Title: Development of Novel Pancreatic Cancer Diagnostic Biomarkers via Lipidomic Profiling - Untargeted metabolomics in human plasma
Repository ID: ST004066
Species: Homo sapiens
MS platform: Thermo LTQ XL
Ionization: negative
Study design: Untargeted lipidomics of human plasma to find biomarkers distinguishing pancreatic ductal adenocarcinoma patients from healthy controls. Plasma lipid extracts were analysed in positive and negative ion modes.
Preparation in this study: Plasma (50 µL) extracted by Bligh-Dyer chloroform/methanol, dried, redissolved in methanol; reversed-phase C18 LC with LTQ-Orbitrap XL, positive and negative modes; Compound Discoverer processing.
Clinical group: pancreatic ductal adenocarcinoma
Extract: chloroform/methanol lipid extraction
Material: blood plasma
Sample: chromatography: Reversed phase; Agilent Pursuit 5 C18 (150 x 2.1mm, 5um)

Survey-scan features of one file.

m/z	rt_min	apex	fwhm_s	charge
180.972	5.87	1.5e5	32	-
102.957	5.87	3.6e4	14	-
306.917	5.87	1.4e4	8	-
129.975	5.87	1.4e4	12	-
248.959	5.88	2.1e5	25	-
316.946	5.88	9.5e4	16	-
384.933	5.88	3.2e4	14	-
238.930	5.88	2.2e4	14	-
452.921	5.88	1.1e4	5	-
729.610	5.92	5.3e4	7	1
709.643	5.96	2.2e4	5	-
719.530	6.02	1.3e5	7	1
787.517	6.02	1.8e4	6	-
115.154	6.02	1.1e4	6	-
653.580	6.10	5.1e4	6	1
110.984	6.10	1.2e4	9	-
91.004	6.10	1.2e4	7	-
745.546	6.12	2.0e5	8	1
813.533	6.12	2.7e4	8	-
554.477	6.20	1.6e4	3	-
218.971	6.21	8.1e3	5	-
248.959	6.27	1.5e5	17	-
238.931	6.27	1.2e4	12	-
316.946	6.28	6.1e4	17	-
384.933	6.28	2.1e4	15	-
102.957	6.28	2.0e4	17	-
129.975	6.28	1.2e4	4	-
580.491	6.33	1.4e4	4	-
733.546	6.36	5.5e4	7	1
774.524	6.37	2.3e4	7	1
113.989	6.39	1.3e4	17	-
118.992	6.43	1.3e4	60	-
800.540	6.44	3.5e4	6	1
744.559	6.44	1.4e4	4	-
218.971	6.47	1.0e4	13	-
824.539	6.53	9.0e4	8	1
110.984	6.55	1.7e4	19	-
128.974	6.55	1.0e4	10	-
154.974	6.59	3.9e4	21	-
850.555	6.59	8.7e3	8	-
115.163	6.60	8.7e3	11	-
800.539	6.62	4.1e4	6	1
826.551	6.63	1.5e4	12	-
815.548	6.66	1.1e4	8	-
747.561	6.69	2.0e5	9	1
91.004	6.76	8.2e3	13	-
850.556	6.82	6.0e4	8	1
762.504	6.85	9.9e3	4	-
773.578	6.87	1.5e4	7	-
776.540	6.89	2.0e4	6	1
582.507	6.95	1.9e4	7	-
826.556	6.97	7.6e4	9	1
115.176	7.00	6.9e3	15	-
250.144	7.03	1.3e4	36	-
852.571	7.03	8.7e3	11	-
102.975	7.13	3.1e4	22	-
128.975	7.13	2.2e4	20	-
145.767	7.13	5.5e3	12	-
802.555	7.16	9.6e4	14	1
746.508	7.21	7.5e3	4	-
248.959	7.27	1.1e4	4	-
852.571	7.32	2.0e4	6	1
810.560	7.32	1.1e4	4	-
128.974	7.35	2.0e4	10	-
102.975	7.35	1.8e4	4	-
218.971	7.35	1.1e4	8	-
722.509	7.39	1.9e5	5	1
140.994	7.39	6.6e4	11	-
495.321	7.39	5.6e4	11	-
828.571	7.39	5.2e4	18	1
469.322	7.39	4.6e4	5	-
764.520	7.39	2.1e4	3	-
293.174	7.39	1.5e4	4	-
112.985	7.40	1.6e6	3	-
112.985	7.47	2.3e6	6	1
748.524	7.47	1.2e5	9	1
180.972	7.51	9.3e4	8	-
698.508	7.51	3.9e4	4	-
129.975	7.51	2.9e4	7	-
248.959	7.52	6.8e4	6	-
157.011	7.52	6.8e4	6	-
343.993	7.52	5.1e4	16	-
581.523	7.52	4.5e4	6	-
139.007	7.52	2.3e4	11	-
293.174	7.52	2.2e4	4	-
786.560	7.56	1.2e4	3	-
812.576	7.59	2.1e4	6	-
162.982	7.60	1.9e4	201	-
250.144	7.60	1.5e4	46	-
218.971	7.60	1.3e4	5	-
816.572	7.62	1.0e4	4	-
775.592	7.63	9.2e4	7	1
838.591	7.63	1.2e4	4	-
778.556	7.69	2.3e4	6	1
878.587	7.71	1.8e4	7	1
804.572	7.82	1.1e5	12	1
854.587	7.95	5.8e4	10	1
766.535	7.96	9.3e3	7	-
180.972	8.01	1.5e4	8	-
218.971	8.01	8.0e3	6	-
